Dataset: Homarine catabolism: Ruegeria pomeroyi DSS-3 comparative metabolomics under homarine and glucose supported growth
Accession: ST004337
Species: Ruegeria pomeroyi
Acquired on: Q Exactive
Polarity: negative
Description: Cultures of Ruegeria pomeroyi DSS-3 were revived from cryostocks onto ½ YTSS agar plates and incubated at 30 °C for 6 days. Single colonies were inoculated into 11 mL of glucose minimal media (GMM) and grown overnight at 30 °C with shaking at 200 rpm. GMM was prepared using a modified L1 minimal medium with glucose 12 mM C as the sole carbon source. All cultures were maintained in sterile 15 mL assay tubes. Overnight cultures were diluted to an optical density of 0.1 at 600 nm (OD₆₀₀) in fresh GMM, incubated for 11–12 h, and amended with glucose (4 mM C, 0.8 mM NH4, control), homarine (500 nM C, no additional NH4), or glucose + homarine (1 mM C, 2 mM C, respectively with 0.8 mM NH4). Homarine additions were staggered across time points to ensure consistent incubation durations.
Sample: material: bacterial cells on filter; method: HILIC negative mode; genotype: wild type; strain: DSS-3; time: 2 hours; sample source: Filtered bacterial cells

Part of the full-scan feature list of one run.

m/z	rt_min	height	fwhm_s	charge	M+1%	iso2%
341.109	10.70	4.1e4	12	-	-	-
61.017	10.72	1.2e5	6	-	-	-
61.036	10.72	1.1e5	33	-	-	-
136.936	10.72	5.3e4	51	-	-	-
128.009	10.72	4.7e4	8	-	-	-
72.992	10.72	4.1e4	8	-	-	-
65.997	10.73	1.5e5	6	-	-	-
122.966	10.73	7.5e4	50	-	-	-
370.869	10.75	1.2e5	49	-	-	-
195.050	10.75	6.7e4	11	-	-	-
188.939	10.77	5.7e4	52	-	-	-
61.005	10.78	4.7e4	8	-	-	-
178.036	10.80	6.7e4	13	-	-	-
316.879	10.80	4.6e4	6	-	-	-
65.013	10.81	2.7e5	4	-	-	-
68.013	10.81	2.3e5	4	-	-	-
136.051	10.81	1.8e5	13	-	-	-
148.051	10.81	1.7e5	5	-	-	-
124.051	10.81	1.3e5	13	-	-	-
66.009	10.81	1.2e5	11	-	-	-
138.066	10.81	1.1e5	4	-	-	-
300.904	10.81	6.7e4	26	-	-	-
216.921	10.81	6.0e4	29	-	-	-
156.954	10.81	5.8e4	26	-	-	-
354.866	10.81	5.4e4	27	-	-	-
152.046	10.81	4.9e4	20	-	-	-
134.071	10.81	4.8e4	9	-	-	-
108.055	10.81	4.6e4	14	-	-	-
123.940	10.81	3.6e4	22	-	-	-
191.056	10.83	8.5e4	12	-	-	-
103.039	10.83	4.6e4	15	-	-	-
292.891	10.85	3.4e5	55	-	-	-
194.905	10.85	3.0e5	54	-	-	-
155.946	10.85	2.4e5	58	1	18	-
235.121	10.85	6.8e4	44	-	-	-
272.883	10.85	5.8e4	14	-	-	-
68.995	10.85	5.3e4	19	-	-	-
166.957	10.85	4.3e4	14	-	-	-
100.003	10.85	3.7e4	9	-	-	-
235.953	10.86	1.3e5	74	-	-	-
